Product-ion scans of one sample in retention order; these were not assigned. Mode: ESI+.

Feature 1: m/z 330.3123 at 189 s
(81.0707 4%)
(85.0804 3%)
(150.9010 4%)
(151.0364 4%)
(169.0987 4%)
(183.1727 4%)
(187.9986 3%)
(191.0226 3%)
(209.9766 3%)
(219.1300 5%)
(221.0263 5%)
(240.2322 89%)
(241.2366 16%)
(275.1222 3%)
(283.2839 4%)
(284.2764 5%)
(313.2902 15%)
(330.3106 100%)

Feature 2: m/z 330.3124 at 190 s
(79.0562 11%)
(114.0903 12%)
(159.0039 11%)
(169.0848 20%)
(173.1031 15%)
(183.1750 11%)
(187.0570 14%)
(211.0827 19%)
(239.9381 11%)
(240.2269 42%)
(241.2399 36%)
(245.0973 17%)
(274.1382 12%)
(283.0590 19%)
(304.1888 14%)
(313.2743 13%)
(315.1848 14%)
(330.3144 100%)

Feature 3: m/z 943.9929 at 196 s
(157.0737 10%)
(185.0999 9%)
(326.1983 10%)
(368.0763 9%)
(376.0374 12%)
(380.1321 8%)
(503.2417 11%)
(527.0510 9%)
(528.5278 10%)
(537.5620 9%)
(568.3087 13%)
(598.3210 9%)
(625.9780 9%)
(649.3531 10%)
(670.4999 9%)
(672.1711 9%)
(816.9191 9%)
(943.9937 100%)

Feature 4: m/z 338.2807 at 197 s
(95.0853 3%)
(97.0635 3%)
(130.8873 3%)
(154.1318 3%)
(166.1388 8%)
(211.0022 3%)
(221.1143 3%)
(226.1563 39%)
(227.1603 4%)
(236.0401 3%)
(260.1028 3%)
(274.1038 3%)
(278.0169 3%)
(290.9364 3%)
(292.1389 3%)
(320.1244 6%)
(329.1707 3%)
(338.2811 100%)

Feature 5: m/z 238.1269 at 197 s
(125.0612 7%)
(130.9982 8%)
(146.0955 7%)
(151.0751 11%)
(158.0995 9%)
(163.0554 8%)
(167.0722 8%)
(167.9780 10%)
(171.0967 7%)
(175.0994 7%)
(177.1199 8%)
(181.0835 7%)
(189.0703 8%)
(190.0728 6%)
(194.0975 7%)
(206.1012 6%)
(220.1177 6%)
(238.1254 100%)

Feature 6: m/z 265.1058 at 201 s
(126.9596 7%)
(133.0639 7%)
(143.0103 6%)
(149.0068 10%)
(168.0467 14%)
(173.1570 11%)
(193.0811 13%)
(203.0035 9%)
(207.0600 9%)
(210.0650 9%)
(231.0295 9%)
(265.1055 100%)

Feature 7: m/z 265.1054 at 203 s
(80.9495 5%)
(123.0103 7%)
(139.0327 5%)
(150.1320 5%)
(173.0967 4%)
(177.1002 6%)
(191.0039 7%)
(196.0081 4%)
(210.1098 9%)
(221.0445 6%)
(249.1433 4%)
(251.0683 4%)
(261.1056 5%)
(263.0671 2%)
(263.1213 4%)
(265.1064 100%)

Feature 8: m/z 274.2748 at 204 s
(88.0713 9%)
(163.1275 7%)
(174.9551 7%)
(178.9304 9%)
(203.9612 6%)
(215.1081 4%)
(229.9960 4%)
(230.2447 6%)
(232.1000 9%)
(232.2067 9%)
(233.0748 5%)
(240.1405 13%)
(256.2703 5%)
(258.2579 10%)
(261.1346 7%)
(270.9141 9%)
(274.2773 100%)

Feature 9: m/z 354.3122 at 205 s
(81.0689 1%)
(85.0794 1%)
(113.0450 1%)
(115.0863 11%)
(183.1707 3%)
(193.1837 1%)
(203.0533 1%)
(226.1547 1%)
(240.2339 25%)
(241.2359 4%)
(255.1549 1%)
(264.9611 1%)
(267.1010 1%)
(304.0860 1%)
(311.9595 1%)
(324.3005 1%)
(351.3607 1%)
(354.3121 100%)

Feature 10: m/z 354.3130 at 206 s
(86.0586 1%)
(107.0955 1%)
(110.0711 1%)
(115.0327 1%)
(115.0883 11%)
(116.0919 3%)
(149.0765 1%)
(163.1137 2%)
(238.9312 1%)
(239.0356 1%)
(240.2315 14%)
(241.2352 3%)
(242.2382 2%)
(251.9821 1%)
(265.0137 1%)
(324.1477 1%)
(324.2961 1%)
(354.3126 100%)

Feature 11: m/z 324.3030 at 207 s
(81.0717 3%)
(85.0767 6%)
(87.1031 3%)
(112.0507 4%)
(115.0751 3%)
(182.0883 6%)
(183.1720 5%)
(221.0191 4%)
(240.2328 24%)
(241.2412 4%)
(255.0043 4%)
(255.0734 3%)
(266.9523 3%)
(277.0733 4%)
(285.0741 4%)
(308.1288 4%)
(322.2386 3%)
(324.3016 100%)

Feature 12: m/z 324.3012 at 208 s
(85.0531 7%)
(85.0787 9%)
(85.1039 7%)
(116.0791 4%)
(125.0937 5%)
(165.0999 5%)
(198.1128 4%)
(199.0879 5%)
(231.0531 7%)
(236.0820 5%)
(240.2331 12%)
(245.1096 6%)
(281.1395 6%)
(304.8487 5%)
(307.1995 4%)
(309.1336 5%)
(314.1392 6%)
(324.3029 100%)

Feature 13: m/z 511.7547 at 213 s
(79.0544 14%)
(135.1209 23%)
(153.1365 14%)
(202.0809 13%)
(204.9249 14%)
(208.9801 17%)
(253.0951 17%)
(279.0353 23%)
(280.0703 37%)
(281.0671 28%)
(305.2030 14%)
(389.6918 21%)
(427.2161 17%)
(455.2945 13%)
(481.0791 33%)
(500.2436 100%)
(500.7490 19%)
(501.2483 38%)

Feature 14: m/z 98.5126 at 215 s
(87.0052 100%)
(87.5094 10%)
(96.0087 14%)
(98.5112 19%)

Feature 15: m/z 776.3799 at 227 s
(127.0370 18%)
(128.0456 5%)
(134.0625 6%)
(142.0290 16%)
(152.0704 8%)
(184.0386 14%)
(193.1463 7%)
(225.0159 9%)
(243.0298 14%)
(244.1309 7%)
(250.0488 21%)
(286.0700 38%)
(405.0786 8%)
(448.1204 100%)
(449.1246 21%)
(583.7620 5%)
(731.9618 5%)
(776.3820 25%)

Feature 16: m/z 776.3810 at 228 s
(127.0401 18%)
(142.0255 12%)
(152.0726 12%)
(184.0393 16%)
(207.0051 9%)
(225.0183 5%)
(243.0272 13%)
(250.0474 10%)
(268.0607 6%)
(286.0703 44%)
(287.0749 5%)
(311.2531 4%)
(405.0753 15%)
(430.1190 4%)
(448.1218 100%)
(449.1206 18%)
(450.1280 4%)
(776.3885 15%)

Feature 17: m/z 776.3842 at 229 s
(127.0387 19%)
(128.0421 5%)
(134.0583 3%)
(142.0276 7%)
(152.0703 8%)
(184.0402 4%)
(225.0164 11%)
(243.0277 9%)
(250.0490 9%)
(268.0609 6%)
(286.0691 39%)
(311.2671 4%)
(376.0796 3%)
(405.0787 9%)
(448.1218 100%)
(449.1259 14%)
(450.1232 8%)
(776.3803 28%)

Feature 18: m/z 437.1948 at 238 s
(131.0045 10%)
(177.0485 6%)
(193.1267 6%)
(198.8693 5%)
(244.9836 5%)
(279.8905 6%)
(283.0003 5%)
(311.8103 5%)
(321.1206 6%)
(332.0547 5%)
(353.0457 6%)
(354.0005 5%)
(361.9555 5%)
(368.1356 5%)
(374.1382 6%)
(394.2420 5%)
(397.8778 6%)
(437.1979 100%)

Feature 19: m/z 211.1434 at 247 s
(80.9497 7%)
(98.0591 21%)
(110.9791 7%)
(114.0945 19%)
(125.9864 10%)
(133.0955 9%)
(143.9964 9%)
(144.0643 11%)
(149.0165 8%)
(155.1030 12%)
(165.1652 8%)
(168.9789 9%)
(189.1143 13%)
(193.1383 6%)
(194.1232 8%)
(211.1455 100%)

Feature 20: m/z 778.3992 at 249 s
(127.0405 30%)
(134.0628 8%)
(142.0279 6%)
(152.0699 8%)
(184.0402 18%)
(207.0030 6%)
(225.0211 9%)
(250.0526 5%)
(286.0708 38%)
(287.0739 6%)
(313.2749 10%)
(346.0796 8%)
(405.0825 10%)
(430.1065 11%)
(448.1234 100%)
(449.1264 15%)
(693.9896 5%)
(778.3984 34%)

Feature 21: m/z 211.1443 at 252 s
(83.0863 8%)
(84.9616 13%)
(86.0911 10%)
(100.9840 7%)
(121.0831 9%)
(125.9821 12%)
(144.0822 11%)
(158.9719 9%)
(167.1551 15%)
(168.0807 7%)
(168.9179 7%)
(177.1319 8%)
(183.1497 11%)
(189.0765 7%)
(193.0612 5%)
(211.1462 100%)

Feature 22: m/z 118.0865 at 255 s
(75.0585 14%)
(78.0354 6%)
(91.0097 7%)
(107.0199 9%)
(118.0879 100%)

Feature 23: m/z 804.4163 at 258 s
(127.0395 15%)
(142.0274 6%)
(152.0720 8%)
(184.0392 8%)
(207.0024 4%)
(225.0167 4%)
(243.0311 9%)
(250.0449 9%)
(268.0563 9%)
(286.0686 40%)
(287.0807 4%)
(405.0868 4%)
(430.1051 3%)
(448.1238 100%)
(449.1245 15%)
(450.1275 6%)
(786.3927 3%)
(804.4144 19%)

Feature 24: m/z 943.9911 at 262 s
(176.8891 8%)
(183.0016 7%)
(272.9485 6%)
(280.0020 9%)
(312.9338 10%)
(332.9300 11%)
(342.9342 9%)
(350.8912 9%)
(404.1635 6%)
(410.8900 7%)
(412.9153 6%)
(424.0212 7%)
(537.1307 7%)
(615.4808 7%)
(647.7065 9%)
(682.9544 9%)
(748.7849 7%)
(943.9963 100%)

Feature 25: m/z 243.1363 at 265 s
(84.9586 5%)
(120.0790 6%)
(121.1032 4%)
(148.0728 6%)
(159.0067 4%)
(162.1084 4%)
(169.0894 5%)
(176.0214 6%)
(179.1127 6%)
(181.1550 5%)
(189.1465 4%)
(197.1880 6%)
(205.9909 5%)
(207.1476 10%)
(210.0267 4%)
(222.0024 7%)
(224.0386 7%)
(243.1367 100%)

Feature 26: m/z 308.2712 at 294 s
(85.1011 3%)
(95.0964 4%)
(97.1014 3%)
(109.0767 42%)
(110.0754 3%)
(126.1069 5%)
(127.1084 7%)
(142.9915 3%)
(163.0736 4%)
(176.9911 3%)
(180.9145 3%)
(183.1775 3%)
(219.0954 4%)
(233.0370 4%)
(240.2333 100%)
(241.2360 40%)
(306.2295 3%)
(308.2719 83%)

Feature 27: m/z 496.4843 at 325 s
(109.0962 3%)
(123.1222 3%)
(145.0196 2%)
(147.0799 2%)
(153.9721 2%)
(154.9439 2%)
(168.0792 2%)
(183.1631 3%)
(219.0980 2%)
(236.0009 2%)
(238.0627 2%)
(240.2335 72%)
(241.0436 3%)
(241.2335 14%)
(242.2451 2%)
(307.0724 2%)
(455.9906 3%)
(496.4830 100%)

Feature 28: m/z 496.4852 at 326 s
(140.9970 5%)
(162.9980 6%)
(190.0787 6%)
(240.2335 92%)
(241.2413 17%)
(243.1001 6%)
(275.2136 4%)
(284.8980 4%)
(357.0417 4%)
(431.7901 5%)
(441.1824 4%)
(449.1803 7%)
(462.8983 4%)
(490.9347 4%)
(493.1148 5%)
(493.3316 7%)
(494.2771 6%)
(496.4874 100%)

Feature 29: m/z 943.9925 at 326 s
(193.1303 11%)
(224.2277 12%)
(267.1205 10%)
(312.7534 13%)
(331.9384 11%)
(344.8356 13%)
(357.0475 10%)
(417.4923 12%)
(467.3703 11%)
(495.0164 15%)
(514.8577 10%)
(599.9266 10%)
(649.1973 11%)
(664.6195 14%)
(750.3675 16%)
(826.3619 12%)
(895.5404 12%)
(943.9916 100%)

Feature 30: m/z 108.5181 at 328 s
(77.9992 11%)
(81.9979 7%)
(84.0002 7%)
(86.0052 28%)
(87.0054 100%)
(95.0144 6%)
(96.0096 49%)
(97.0093 5%)
(98.0137 5%)
(105.0158 9%)

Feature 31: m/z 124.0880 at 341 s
(84.0451 8%)
(84.0567 7%)
(84.9605 5%)
(90.9492 5%)
(95.0651 11%)
(96.0443 6%)
(106.0704 7%)
(115.9647 9%)
(124.0886 100%)

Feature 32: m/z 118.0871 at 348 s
(74.9369 13%)
(76.9320 5%)
(96.9991 18%)
(104.9323 12%)
(111.9708 18%)
(118.0882 100%)

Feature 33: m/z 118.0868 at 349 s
(95.9441 7%)
(104.0166 10%)
(118.0839 100%)

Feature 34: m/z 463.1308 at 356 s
(157.0165 12%)
(169.0377 15%)
(185.9990 15%)
(223.0624 66%)
(224.0634 27%)
(224.8241 12%)
(225.0423 68%)
(226.0572 12%)
(227.0485 23%)
(232.9997 15%)
(265.0196 25%)
(282.8806 15%)
(293.2325 12%)
(299.0638 100%)
(300.0668 20%)
(355.0636 39%)
(369.0368 12%)
(373.1071 12%)

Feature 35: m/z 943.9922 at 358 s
(149.0472 11%)
(157.0288 12%)
(302.3333 10%)
(344.1914 10%)
(389.1717 12%)
(390.2205 13%)
(398.9097 12%)
(403.3229 10%)
(405.8253 19%)
(422.6955 9%)
(463.1003 14%)
(622.9456 10%)
(710.6776 10%)
(714.7628 10%)
(767.8287 14%)
(859.9755 11%)
(869.0168 10%)
(943.9905 100%)

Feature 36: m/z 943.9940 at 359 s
(251.1251 13%)
(297.0339 12%)
(340.1255 10%)
(341.9931 13%)
(342.0266 15%)
(413.8512 13%)
(434.7377 9%)
(530.2436 10%)
(534.6370 11%)
(648.8805 10%)
(685.7941 10%)
(688.7455 11%)
(689.2079 9%)
(692.5923 12%)
(733.6807 10%)
(798.1114 12%)
(846.1531 11%)
(943.9844 100%)

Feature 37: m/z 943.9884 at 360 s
(144.9763 7%)
(303.1269 7%)
(346.7533 6%)
(376.8160 6%)
(419.7378 7%)
(462.8647 6%)
(520.6208 7%)
(561.1346 6%)
(621.7847 7%)
(628.6179 7%)
(668.0981 9%)
(686.7413 8%)
(745.8221 6%)
(807.8008 9%)
(830.5143 8%)
(848.0245 9%)
(880.8613 7%)
(943.9966 100%)

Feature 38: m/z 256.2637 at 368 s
(96.9228 10%)
(117.9652 7%)
(122.0725 6%)
(126.0763 6%)
(127.1157 9%)
(135.0751 6%)
(135.1165 13%)
(139.0750 6%)
(139.1138 6%)
(142.9968 7%)
(151.1094 11%)
(157.1180 9%)
(172.9710 6%)
(197.0947 7%)
(209.1974 13%)
(219.2109 11%)
(229.0563 11%)
(256.2673 100%)

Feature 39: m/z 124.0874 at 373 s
(84.9592 2%)
(124.0872 100%)

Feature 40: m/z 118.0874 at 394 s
(76.9333 13%)
(85.9409 6%)
(98.0206 11%)
(118.0858 100%)

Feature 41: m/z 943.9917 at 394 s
(125.0326 8%)
(130.0484 10%)
(168.0360 9%)
(170.0820 12%)
(267.1573 6%)
(285.1683 9%)
(297.7947 7%)
(305.1443 7%)
(312.9557 11%)
(328.0201 7%)
(358.2014 7%)
(476.8039 6%)
(575.0032 7%)
(585.0991 7%)
(609.0506 7%)
(886.9702 6%)
(924.2308 7%)
(943.9875 100%)

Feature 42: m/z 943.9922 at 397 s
(168.0390 8%)
(198.8849 9%)
(218.9630 9%)
(323.1384 7%)
(340.1516 7%)
(369.7520 11%)
(404.7397 8%)
(429.8076 10%)
(443.3935 8%)
(475.1631 9%)
(519.7880 8%)
(543.6364 9%)
(598.9189 13%)
(631.7480 9%)
(641.8717 8%)
(702.8903 11%)
(844.1881 8%)
(943.9903 100%)

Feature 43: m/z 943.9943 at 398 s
(112.0081 10%)
(161.0027 6%)
(181.8857 7%)
(223.0922 11%)
(251.8225 7%)
(367.8849 5%)
(411.1698 5%)
(471.9769 5%)
(509.1690 5%)
(548.7523 5%)
(606.6746 5%)
(649.6160 5%)
(665.5511 5%)
(698.7167 5%)
(800.8557 6%)
(882.4666 7%)
(931.4559 6%)
(943.9957 100%)

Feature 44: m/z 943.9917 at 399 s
(160.0997 6%)
(178.9130 8%)
(182.0933 8%)
(265.1534 6%)
(274.2824 7%)
(288.8079 7%)
(439.0354 6%)
(457.2250 8%)
(472.7825 7%)
(480.6644 7%)
(484.8645 6%)
(588.7017 6%)
(611.6411 7%)
(645.6906 6%)
(897.8768 7%)
(910.5331 11%)
(918.0476 8%)
(943.9926 100%)

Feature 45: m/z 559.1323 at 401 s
(169.0558 2%)
(209.0531 2%)
(211.0089 1%)
(223.0651 5%)
(225.0420 3%)
(225.0571 4%)
(289.8328 2%)
(357.0681 2%)
(360.1973 3%)
(377.0904 2%)
(411.0131 2%)
(419.8059 2%)
(443.8496 2%)
(457.8037 2%)
(478.8284 2%)
(518.7911 2%)
(520.2901 2%)
(559.1315 100%)

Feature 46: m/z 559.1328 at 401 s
(80.9480 2%)
(99.1154 2%)
(115.0381 1%)
(132.9871 2%)
(171.1462 2%)
(209.0053 2%)
(211.0107 2%)
(225.0376 2%)
(226.0644 2%)
(285.0157 1%)
(286.0265 2%)
(297.0961 2%)
(355.0688 1%)
(357.0740 2%)
(361.0241 1%)
(373.1075 2%)
(545.7347 2%)
(559.1325 100%)

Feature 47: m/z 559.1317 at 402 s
(80.9520 3%)
(91.0545 3%)
(222.8492 2%)
(235.1003 2%)
(237.9091 3%)
(253.1066 3%)
(259.9919 3%)
(322.9741 3%)
(329.9084 2%)
(344.1721 3%)
(357.0627 4%)
(361.0753 3%)
(377.9579 4%)
(382.7706 2%)
(481.9291 3%)
(492.8545 2%)
(507.4969 3%)
(559.1318 100%)

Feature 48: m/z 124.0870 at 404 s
(84.0545 6%)
(106.9068 8%)
(109.0105 6%)
(124.0881 100%)

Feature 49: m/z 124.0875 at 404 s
(81.0125 6%)
(83.0610 12%)
(84.9603 4%)
(110.9591 5%)
(117.0014 4%)
(124.0881 100%)

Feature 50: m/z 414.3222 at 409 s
(112.0419 7%)
(130.0515 46%)
(132.0540 6%)
(180.0635 7%)
(190.0698 52%)
(204.0889 9%)
(242.1736 45%)
(242.8519 9%)
(243.1802 11%)
(248.9235 6%)
(261.1643 9%)
(284.1818 6%)
(302.1939 100%)
(303.1936 8%)
(329.1338 6%)
(331.2211 6%)
(350.9083 6%)
(414.3247 64%)

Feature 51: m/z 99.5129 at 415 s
(88.0050 43%)
(89.0025 11%)
(97.0100 100%)

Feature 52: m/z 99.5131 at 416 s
(78.9999 36%)
(88.0035 42%)
(97.0085 100%)
(98.0073 22%)

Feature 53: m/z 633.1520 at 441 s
(87.9781 2%)
(132.9867 2%)
(203.1319 2%)
(225.0498 3%)
(300.0724 2%)
(300.0895 2%)
(311.8988 2%)
(355.0640 3%)
(357.0649 4%)
(362.0335 3%)
(372.1015 4%)
(373.0895 4%)
(377.3064 2%)
(462.9141 2%)
(495.2145 2%)
(502.9594 2%)
(539.7031 3%)
(633.1508 100%)

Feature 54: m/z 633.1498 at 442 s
(80.9475 9%)
(81.0319 6%)
(168.0380 11%)
(211.0943 4%)
(216.0018 4%)
(224.0515 5%)
(229.8656 5%)
(233.0702 6%)
(237.1172 5%)
(237.8596 5%)
(266.9975 8%)
(285.0086 4%)
(317.8134 4%)
(359.0258 6%)
(361.1460 4%)
(371.1097 6%)
(373.1287 5%)
(633.1504 100%)

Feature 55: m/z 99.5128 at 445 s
(78.9977 11%)
(88.0043 100%)
(88.9947 9%)
(97.0078 74%)
(97.0614 12%)
(98.0087 18%)

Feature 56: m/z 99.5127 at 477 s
(78.9995 7%)
(88.0039 16%)
(89.0069 6%)
(96.0078 11%)
(97.0106 100%)
(98.0048 12%)

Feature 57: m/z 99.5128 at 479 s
(78.9984 13%)
(83.0493 6%)
(87.0074 8%)
(88.0047 13%)
(97.0109 100%)

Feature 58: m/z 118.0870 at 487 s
(76.9325 15%)
(94.9456 18%)
(104.9323 3%)
(118.0876 100%)

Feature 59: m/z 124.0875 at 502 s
(80.0463 1%)
(82.0649 1%)
(83.0481 1%)
(83.0628 7%)
(107.0627 1%)
(115.9626 1%)
(118.9670 2%)
(124.0882 100%)

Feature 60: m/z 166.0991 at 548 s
(83.0608 21%)
(109.0732 11%)
(121.1001 12%)
(123.0727 12%)
(123.0948 7%)
(124.0631 9%)
(124.0856 73%)
(125.0800 14%)
(137.0809 10%)
(148.0896 7%)
(149.0852 8%)
(150.1040 7%)
(154.9833 8%)
(166.0994 100%)

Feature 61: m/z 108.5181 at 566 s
(106.0144 100%)

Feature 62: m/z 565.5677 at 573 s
(281.2961 28%)
(282.2807 100%)
(283.2848 20%)
(284.2817 3%)
(299.3049 31%)
(300.3082 3%)
(309.3273 18%)
(310.3117 92%)
(311.3130 17%)
(327.3376 28%)
(328.3443 4%)
(565.5700 57%)

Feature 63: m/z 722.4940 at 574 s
(251.0473 6%)
(327.0800 8%)
(328.0826 3%)
(383.1424 12%)
(384.1460 2%)
(439.2048 18%)
(440.2030 3%)
(495.2677 29%)
(496.2698 10%)
(551.3330 7%)
(607.3904 8%)
(608.3876 2%)
(663.4531 42%)
(664.4600 16%)
(665.4624 4%)
(685.4374 100%)
(686.4373 26%)

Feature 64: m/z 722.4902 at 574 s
(147.1243 2%)
(251.0464 6%)
(307.1191 2%)
(327.0776 11%)
(328.0754 5%)
(383.1411 7%)
(439.2007 17%)
(440.2022 3%)
(495.2672 34%)
(496.2723 11%)
(551.3300 12%)
(552.3474 3%)
(607.3925 8%)
(608.3922 5%)
(663.4550 38%)
(664.4520 14%)
(685.4361 100%)
(686.4447 24%)

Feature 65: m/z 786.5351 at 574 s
(122.0749 3%)
(122.0967 6%)
(123.0942 8%)
(124.0878 100%)
(125.0813 37%)
(126.1031 3%)
(127.0876 3%)
(218.1608 2%)
(327.0764 6%)
(439.2054 5%)
(440.2038 3%)
(495.2658 8%)
(551.3154 3%)
(587.5627 3%)
(607.4008 4%)
(608.4023 6%)
(663.4525 17%)
(664.4700 8%)

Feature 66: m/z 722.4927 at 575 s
(327.0784 13%)
(357.4397 4%)
(383.1421 8%)
(427.0459 4%)
(439.2025 16%)
(494.8923 4%)
(495.2676 31%)
(496.2722 3%)
(551.3293 13%)
(552.3406 4%)
(587.5455 7%)
(607.3892 19%)
(608.3921 6%)
(663.4530 43%)
(664.4551 20%)
(665.4718 4%)
(685.4308 100%)
(686.4411 24%)

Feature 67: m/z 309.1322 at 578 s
(80.9485 14%)
(95.0860 14%)
(100.9168 10%)
(133.9735 9%)
(139.0724 11%)
(141.0719 13%)
(151.1497 10%)
(162.1059 17%)
(177.1635 11%)
(197.0958 10%)
(208.8207 10%)
(223.1407 11%)
(235.2386 11%)
(244.9806 15%)
(307.1169 9%)
(307.1508 25%)
(307.2071 8%)
(309.1316 100%)

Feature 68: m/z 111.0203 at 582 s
(78.9967 6%)
(83.0627 7%)
(88.0064 63%)
(88.1156 3%)
(97.0101 100%)
(97.9355 7%)
(98.0128 3%)
(100.0111 6%)
(106.0159 36%)
(107.0124 10%)
(109.0165 10%)

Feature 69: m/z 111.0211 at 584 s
(79.0013 46%)
(88.0050 43%)
(89.0029 14%)
(93.0378 8%)
(95.0612 5%)
(95.0718 5%)
(97.0095 100%)
(98.0088 39%)
(100.0010 6%)
(101.0104 5%)
(106.0136 50%)
(109.0178 9%)

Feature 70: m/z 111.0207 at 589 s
(79.0002 31%)
(82.0673 23%)
(88.0010 50%)
(89.0013 27%)
(97.0088 100%)
(98.9970 21%)
(100.0106 44%)
(101.9474 17%)
(107.0142 29%)

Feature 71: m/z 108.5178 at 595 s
(82.0625 100%)

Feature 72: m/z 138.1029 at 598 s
(80.9458 5%)
(94.0628 3%)
(95.0642 5%)
(96.0552 4%)
(96.0825 5%)
(97.0776 4%)
(120.0663 6%)
(122.0614 3%)
(123.0825 5%)
(138.1040 100%)

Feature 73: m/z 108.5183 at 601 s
(77.0030 6%)
(77.9992 11%)
(79.0018 5%)
(82.9978 2%)
(86.0084 17%)
(87.0052 100%)
(87.0932 4%)
(89.9980 2%)
(95.0119 21%)
(96.0104 91%)
(97.0107 18%)
(98.0203 5%)
(99.9478 6%)
(102.9412 2%)
(104.9921 3%)
(105.0174 12%)
(106.0141 8%)

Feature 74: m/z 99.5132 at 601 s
(74.9363 2%)
(77.9991 3%)
(78.9989 3%)
(83.9976 2%)
(87.0047 24%)
(88.0053 47%)
(89.0059 5%)
(93.0002 2%)
(96.0100 28%)
(97.0101 100%)
(98.0079 17%)

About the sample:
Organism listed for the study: Homo sapiens
Mass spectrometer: maXis
Study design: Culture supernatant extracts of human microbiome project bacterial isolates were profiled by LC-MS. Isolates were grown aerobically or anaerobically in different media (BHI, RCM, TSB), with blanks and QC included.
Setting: anaerobic
Medium: tryptic soy broth
Method: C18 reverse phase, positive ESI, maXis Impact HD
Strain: Coprobacillus sp. 8 2 54BFAA
Material: culture supernatant
Extract: SPE, 100% methanol elution
Dataset: HMP cultures full set
Tags: bacteria, cultures, gut
